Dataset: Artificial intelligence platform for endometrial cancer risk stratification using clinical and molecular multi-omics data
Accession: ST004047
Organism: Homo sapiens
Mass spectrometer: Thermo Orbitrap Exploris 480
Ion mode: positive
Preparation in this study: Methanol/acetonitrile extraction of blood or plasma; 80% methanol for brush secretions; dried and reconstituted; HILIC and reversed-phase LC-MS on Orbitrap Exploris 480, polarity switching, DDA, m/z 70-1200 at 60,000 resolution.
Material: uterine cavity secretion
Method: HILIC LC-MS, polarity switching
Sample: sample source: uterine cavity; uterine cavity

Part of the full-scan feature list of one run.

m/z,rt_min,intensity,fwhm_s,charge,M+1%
858.600,1.31,4.8e6,10,1,58
854.569,1.31,3.9e6,11,1,61
393.209,1.31,2.3e6,30,-,-
547.219,1.31,2.1e6,17,-,-
672.427,1.31,1.5e6,8,-,-
857.587,1.31,1.5e6,16,-,-
158.081,1.31,1.2e6,11,-,-
747.532,1.31,1.1e6,17,-,-
173.071,1.31,1.0e6,41,-,-
805.033,1.31,1.0e6,5,-,-
256.300,1.31,9.0e5,4,-,-
685.947,1.31,8.4e5,19,-,-
418.259,1.31,8.3e5,4,-,-
430.319,1.31,7.8e5,20,-,-
181.986,1.31,6.8e5,8,-,-
560.475,1.31,5.8e5,7,-,-
246.152,1.32,4.0e6,21,-,-
290.269,1.32,3.3e6,14,1,19
165.066,1.32,2.7e6,6,-,-
97.040,1.32,2.4e6,21,-,-
136.039,1.32,1.6e6,13,-,-
510.400,1.32,1.1e6,8,-,-
530.887,1.32,7.1e5,5,-,-
362.151,1.32,6.8e5,12,-,-
73.608,1.32,6.4e5,7,-,-
844.620,1.32,6.1e5,8,-,-
529.360,1.34,6.1e5,9,-,-
856.583,1.35,2.8e6,16,-,-
860.614,1.35,2.6e6,10,1,54
183.076,1.35,2.4e6,7,-,-
416.285,1.35,2.4e6,24,-,-
671.925,1.35,1.9e6,16,-,-
636.416,1.35,1.5e6,15,-,-
667.430,1.35,1.4e6,14,-,-
711.455,1.35,1.0e6,18,-,-
780.590,1.35,9.6e5,13,-,-
664.438,1.35,9.1e5,18,2,67
793.539,1.36,5.0e6,9,2,85
535.037,1.36,4.1e6,9,3,80
161.092,1.36,3.4e6,11,-,-
652.947,1.36,3.1e6,13,-,-
84.045,1.36,2.3e6,11,-,-
73.496,1.36,2.1e6,13,-,-
516.302,1.36,1.6e6,20,-,-
73.552,1.36,1.4e6,12,-,-
252.269,1.36,9.1e5,13,-,-
809.485,1.36,9.0e5,13,-,-
711.505,1.36,8.6e5,6,-,-
628.534,1.36,8.5e5,16,-,-
559.056,1.37,1.7e6,5,3,76
663.466,1.37,1.4e6,9,-,-
384.358,1.37,1.0e6,16,-,-
284.295,1.37,7.4e5,6,-,-
438.343,1.38,1.9e6,7,-,-
490.459,1.38,1.8e6,4,-,-
98.984,1.38,6.0e5,11,-,-
372.244,1.39,1.3e6,5,-,-
452.367,1.39,8.1e5,8,-,-
823.642,1.39,7.3e5,7,-,-
300.290,1.40,2.9e6,14,-,-
774.543,1.40,2.4e6,10,1,40
210.058,1.40,2.1e6,12,-,-
693.938,1.40,1.1e6,18,-,-
830.069,1.40,1.0e6,11,-,-
192.087,1.40,7.7e5,11,-,-
826.540,1.40,7.3e5,19,-,-
137.065,1.40,6.4e5,12,-,-
264.269,1.40,5.8e5,8,-,-
280.264,1.41,2.0e6,15,-,-
788.556,1.41,1.7e6,9,-,-
183.113,1.41,7.8e5,15,-,-
85.287,1.41,7.7e5,8,-,-
460.311,1.42,4.8e6,8,1,23
144.066,1.42,4.6e6,13,-,-
85.175,1.42,1.4e6,11,-,-
466.374,1.42,9.2e5,9,-,-
862.627,1.42,8.7e5,16,-,-
286.311,1.42,8.5e5,7,-,-
75.998,1.42,7.8e5,18,-,-
796.524,1.42,7.4e5,12,-,-
321.131,1.42,6.2e5,6,-,-
781.595,1.42,6.0e5,6,-,-
541.262,1.43,3.7e6,13,1,23
548.364,1.43,2.1e6,7,1,31
525.288,1.43,1.4e6,12,-,-
1128.783,1.43,7.5e5,9,-,-
401.267,1.43,6.2e5,13,-,-
954.684,1.43,5.5e5,3,-,-
437.236,1.45,4.4e6,7,1,20
409.183,1.45,3.9e6,9,1,20
489.319,1.45,1.7e6,12,-,-
674.960,1.45,1.7e6,18,-,-
789.559,1.45,1.0e6,9,-,-
228.269,1.45,9.7e5,5,-,-
649.426,1.45,7.6e5,9,-,-
259.116,1.45,6.8e5,11,-,-
161.071,1.45,6.4e5,11,-,-
206.102,1.46,1.7e6,11,-,-
797.624,1.46,1.7e6,14,-,-
473.345,1.46,1.6e6,9,-,-
146.060,1.46,1.4e6,26,-,-
841.528,1.46,1.4e6,13,1,74
822.640,1.46,1.2e6,9,-,-
75.942,1.46,9.6e5,20,-,-
870.541,1.46,9.0e5,7,-,-
561.398,1.46,8.5e5,11,-,-
323.233,1.46,8.4e5,20,-,-
305.157,1.46,6.8e5,3,-,-
254.212,1.46,6.7e5,11,-,-
92.845,1.46,5.6e5,8,-,-
719.502,1.47,4.6e6,20,2,91
750.543,1.47,3.7e6,11,1,44
333.251,1.47,3.1e6,18,-,-
621.397,1.47,2.7e6,13,-,-
110.071,1.47,2.6e6,53,-,-
665.423,1.47,2.3e6,11,-,-
533.345,1.47,2.2e6,12,-,-
338.254,1.47,2.0e6,18,-,-
764.559,1.47,1.7e6,10,1,67
385.292,1.47,1.7e6,8,-,-
596.382,1.47,1.4e6,11,-,-
752.557,1.47,1.4e6,17,1,49
88.290,1.47,1.2e6,11,-,-
92.734,1.47,1.2e6,13,-,-
349.225,1.47,1.0e6,20,-,-
92.510,1.47,9.5e5,9,-,-
873.559,1.47,8.7e5,7,-,-
148.039,1.47,7.9e5,36,-,-
88.402,1.47,6.8e5,8,-,-
1085.760,1.47,6.7e5,11,-,-
929.580,1.47,6.5e5,10,-,-
1024.735,1.47,6.2e5,7,-,-
709.449,1.48,2.7e6,11,-,-
577.371,1.48,2.6e6,12,-,-
797.500,1.48,2.0e6,8,-,-
445.292,1.48,1.2e6,12,-,-
973.608,1.48,7.8e5,4,-,-
755.481,1.48,7.4e5,17,-,-
294.262,1.48,6.5e5,7,-,-
457.350,1.48,6.0e5,7,-,-
613.341,1.48,5.5e5,7,-,-
162.076,1.49,8.5e5,16,-,-
497.236,1.50,6.6e6,12,1,22
796.619,1.50,5.8e6,13,-,-
748.527,1.50,4.9e6,11,1,46
334.255,1.50,7.7e5,23,-,-
385.274,1.50,6.6e5,5,-,-
617.471,1.50,6.4e5,7,-,-
574.068,1.50,6.3e5,7,-,-
816.054,1.51,2.8e6,12,2,55
848.555,1.51,2.5e6,14,-,-
481.262,1.51,2.4e6,13,1,27
629.315,1.51,1.4e6,12,-,-
203.139,1.51,1.2e6,16,-,-
517.371,1.51,9.5e5,12,-,-
846.540,1.52,2.7e6,12,1,62
592.390,1.52,1.7e6,13,-,-
569.314,1.52,9.4e5,9,-,-
839.632,1.52,9.1e5,16,-,-
244.264,1.52,8.8e5,24,-,-
680.443,1.52,8.2e5,21,-,-
586.291,1.52,7.4e5,14,-,-
298.274,1.52,7.0e5,11,-,-
561.374,1.52,6.2e5,8,-,-
874.569,1.52,5.5e5,6,-,-
74.060,1.53,3.1e6,13,-,-
549.713,1.53,1.8e6,11,3,87
75.100,1.53,1.3e6,64,-,-
851.581,1.53,9.7e5,12,2,88
407.168,1.53,8.0e5,11,-,-
609.939,1.53,7.4e5,8,-,-
886.557,1.53,7.2e5,16,-,-
130.159,1.53,6.4e5,18,-,-
90.067,1.54,3.0e6,17,-,-
486.359,1.54,7.7e5,11,-,-
721.007,1.54,6.8e5,15,-,-
586.908,1.54,5.7e5,7,-,-
89.843,1.56,3.4e6,17,-,-
585.288,1.56,2.7e6,13,-,-
720.506,1.56,2.0e6,7,-,-
89.955,1.56,1.8e6,17,-,-
90.179,1.56,1.6e6,17,-,-
254.248,1.56,1.3e6,14,-,-
499.236,1.56,7.4e5,3,-,-
227.176,1.56,6.9e5,10,-,-
169.061,1.56,5.7e5,5,-,-
724.527,1.57,4.2e6,11,1,61
504.338,1.57,3.7e6,14,1,24
202.180,1.57,3.7e6,13,1,13
829.555,1.57,2.9e6,15,-,-
815.552,1.57,2.8e6,13,-,-
332.331,1.57,2.0e6,4,-,-
560.328,1.57,1.7e6,34,1,34
849.559,1.57,1.5e6,15,-,-
715.952,1.57,9.4e5,20,-,-
364.261,1.57,6.8e5,5,-,-
89.619,1.58,6.5e6,6,-,-
844.525,1.58,5.0e6,9,1,50
543.398,1.58,9.3e5,5,-,-
487.323,1.58,5.9e5,7,-,-
459.280,1.59,6.2e6,18,1,22
242.284,1.59,4.6e6,5,-,-
358.228,1.59,1.2e6,8,-,-
510.400,1.59,8.6e5,13,-,-
477.359,1.59,8.3e5,15,-,-
341.266,1.59,7.7e5,20,-,-
548.338,1.59,6.6e5,15,-,-
180.082,1.59,5.8e5,10,-,-
228.269,1.59,5.8e5,7,-,-
828.552,1.60,6.7e6,12,-,-
89.731,1.60,3.6e6,11,-,-
238.090,1.60,1.9e6,28,-,-
554.426,1.60,1.2e6,11,-,-
126.066,1.60,8.1e5,7,-,-
795.569,1.60,5.7e5,9,-,-
799.507,1.60,5.6e5,12,-,-
796.580,1.62,3.0e6,12,1,64
550.382,1.62,9.1e5,12,-,-
187.144,1.62,8.6e5,18,-,-
521.420,1.62,6.0e5,11,-,-
78.444,1.62,6.0e5,16,-,-
258.279,1.63,3.4e6,11,1,24
482.368,1.63,3.1e6,9,1,28
78.388,1.63,9.5e5,7,-,-
454.389,1.63,6.8e5,11,-,-
86.060,1.64,3.5e6,36,-,-
214.253,1.64,1.8e6,13,-,-
169.134,1.64,1.4e6,64,-,-
797.628,1.64,1.2e6,4,-,-
521.385,1.64,9.1e5,18,-,-
565.410,1.64,7.3e5,4,-,-
212.237,1.65,2.2e6,4,-,-
99.055,1.65,2.1e6,78,-,-
168.113,1.65,1.9e6,24,-,-
453.368,1.65,1.0e6,7,-,-
218.093,1.65,7.7e5,51,-,-
649.518,1.65,6.6e5,14,-,-
102.091,1.65,5.8e5,7,-,-
387.242,1.65,5.7e5,18,-,-
792.550,1.66,1.7e6,9,-,-
82.053,1.66,1.5e6,38,-,-
790.538,1.66,1.2e6,14,1,63
479.394,1.66,8.5e5,17,-,-
114.066,1.66,5.8e5,14,-,-
377.743,1.66,5.5e5,5,-,-
820.525,1.68,7.6e6,15,-,-
87.064,1.68,6.9e6,14,-,-
175.050,1.68,1.9e6,59,-,-
87.176,1.68,1.2e6,9,-,-
85.399,1.68,7.8e5,13,-,-
95.061,1.68,7.3e5,17,-,-
631.952,1.68,6.8e5,5,-,-
587.328,1.68,6.5e5,11,-,-
89.395,1.68,6.1e5,14,-,-
195.644,1.68,6.1e5,8,-,-
628.534,1.68,6.0e5,34,-,-
448.275,1.69,1.0e6,17,-,-
136.087,1.69,8.1e5,3,-,-
78.388,1.69,7.5e5,9,-,-
386.239,1.70,3.1e6,28,-,-
97.076,1.70,1.3e6,15,-,-
312.363,1.70,1.2e6,4,-,-
640.451,1.70,1.1e6,4,-,-
696.974,1.70,1.0e6,13,-,-
332.208,1.70,6.6e5,24,-,-
741.516,1.71,3.8e6,16,-,-
821.528,1.71,3.7e6,15,-,-
307.223,1.71,2.4e6,36,-,-
604.354,1.71,2.2e6,15,1,37
340.357,1.71,1.9e6,3,-,-
625.519,1.71,1.2e6,18,-,-
578.486,1.71,8.3e5,21,-,-
177.112,1.71,6.2e5,7,-,-
441.330,1.72,2.4e6,7,-,-
782.493,1.72,1.8e6,13,-,-
86.729,1.72,1.1e6,14,-,-
432.816,1.72,9.9e5,22,-,-
779.541,1.72,8.6e5,13,-,-
574.410,1.72,7.6e5,9,-,-
521.887,1.72,7.6e5,5,-,-
663.454,1.72,6.9e5,44,-,-
154.086,1.72,6.8e5,17,-,-
455.346,1.72,6.0e5,5,-,-
503.306,1.73,4.4e6,15,1,24
81.045,1.73,3.6e6,77,-,-
430.265,1.73,2.6e6,26,1,28
783.479,1.73,1.0e6,9,-,-
72.045,1.73,8.3e5,49,-,-
798.599,1.73,8.3e5,15,-,-
745.478,1.73,6.7e5,5,-,-
742.574,1.74,3.1e6,13,1,51
763.530,1.74,2.7e6,23,-,-
814.622,1.74,1.7e6,15,1,31
340.260,1.74,1.5e6,18,-,-
404.249,1.74,1.0e6,20,-,-
802.536,1.74,1.0e6,19,1,49
408.270,1.74,9.9e5,16,2,55
284.295,1.74,6.8e5,5,-,-
147.055,1.74,5.8e5,26,-,-
742.017,1.75,2.8e6,16,2,51
837.566,1.75,2.2e6,13,2,99
207.088,1.75,1.5e6,15,-,-
479.799,1.75,9.0e5,16,-,-
543.398,1.75,8.3e5,10,-,-
627.468,1.75,8.0e5,13,-,-
514.422,1.75,6.9e5,13,-,-
626.522,1.75,5.6e5,17,-,-
520.307,1.75,5.5e5,7,-,-
412.321,1.76,6.8e6,4,1,30
129.102,1.76,1.8e6,17,-,-
464.304,1.76,1.1e6,27,-,-
588.408,1.76,1.1e6,11,-,-
565.057,1.76,1.0e6,13,-,-
399.757,1.76,6.8e5,5,-,-
80.834,1.76,6.0e5,18,-,-
565.412,1.76,6.0e5,4,-,-
111.044,1.76,5.7e5,14,-,-
564.388,1.78,2.4e6,13,3,95
284.332,1.78,2.0e6,4,-,-
491.346,1.78,1.2e6,16,3,59
160.097,1.78,1.0e6,12,-,-
653.966,1.78,6.2e5,11,-,-
552.398,1.78,5.7e5,7,-,-
86.840,1.78,5.6e5,13,-,-
766.538,1.79,2.1e6,17,1,46
623.503,1.79,1.9e6,12,1,59
765.526,1.79,1.6e6,12,-,-
320.295,1.79,1.6e6,7,-,-
365.264,1.79,9.1e5,20,-,-
227.176,1.79,8.6e5,14,-,-
190.090,1.79,6.6e5,21,-,-
768.552,1.80,3.1e6,15,1,66
778.537,1.80,2.1e6,30,-,-
115.050,1.80,9.9e5,7,-,-
718.987,1.80,8.8e5,11,-,-
799.604,1.80,6.0e5,5,-,-
491.011,1.81,1.7e6,15,-,-
382.441,1.81,7.1e5,17,-,-
485.336,1.81,5.9e5,11,-,-
326.378,1.82,7.4e6,15,-,-
770.603,1.82,4.3e6,20,1,47
764.523,1.82,4.3e6,12,-,-
200.237,1.82,1.2e6,14,-,-
418.259,1.82,1.1e6,25,-,-
128.071,1.82,9.6e5,12,-,-
825.558,1.82,7.2e5,9,-,-
384.359,1.82,5.9e5,19,-,-
617.474,1.82,5.7e5,15,-,-
870.570,1.83,5.6e5,15,-,-
490.459,1.84,1.3e6,12,-,-
475.294,1.85,6.0e5,30,-,-
648.380,1.86,2.3e6,17,-,-
327.382,1.86,2.1e6,14,-,-
430.283,1.86,1.1e6,10,-,-
492.301,1.86,9.9e5,28,-,-
403.357,1.86,5.8e5,11,-,-
822.539,1.87,4.0e6,15,1,44
824.551,1.87,1.6e6,11,-,-
87.512,1.87,1.0e6,14,-,-
120.066,1.87,9.4e5,56,-,-
84.081,1.88,6.3e6,15,-,-
87.177,1.88,5.7e6,13,-,-
87.288,1.88,2.8e6,14,-,-
474.291,1.88,2.6e6,25,-,-
87.401,1.88,2.0e6,16,-,-
100.076,1.88,1.4e6,16,-,-
599.503,1.88,1.2e6,17,1,57
515.030,1.88,9.3e5,16,3,89
452.374,1.88,6.2e5,42,-,-
477.359,1.88,6.0e5,4,-,-
754.538,1.90,5.2e6,16,1,55
526.395,1.90,4.0e6,12,1,32
547.333,1.90,2.5e6,15,-,-
740.522,1.90,1.8e6,11,-,-
729.004,1.90,1.6e6,24,-,-
169.061,1.90,6.3e5,10,-,-
430.785,1.90,6.1e5,15,-,-
673.341,1.90,5.7e5,10,-,-
208.118,1.91,6.5e5,13,-,-
649.384,1.91,6.5e5,19,-,-
764.031,1.92,1.8e6,22,-,-
293.100,1.93,2.1e6,15,-,-
577.482,1.93,1.6e6,24,-,-
277.217,1.93,6.7e5,21,-,-
569.315,1.94,8.9e5,22,-,-
284.295,1.94,7.5e5,6,-,-
195.077,1.95,6.6e5,8,-,-
543.398,1.95,6.4e5,13,-,-
773.587,1.96,1.6e6,15,1,44
84.510,1.96,1.5e6,6,-,-
128.082,1.96,1.1e6,17,-,-
372.244,1.96,9.6e5,5,-,-
519.321,1.96,6.4e5,28,-,-
579.733,1.97,1.4e6,12,-,-
194.067,1.97,6.9e5,10,-,-
334.148,1.97,5.9e5,12,-,-
506.021,1.98,2.5e6,21,-,-
332.331,1.98,1.4e6,11,1,24
349.225,1.98,1.0e6,10,-,-
615.245,1.98,6.1e5,28,-,-
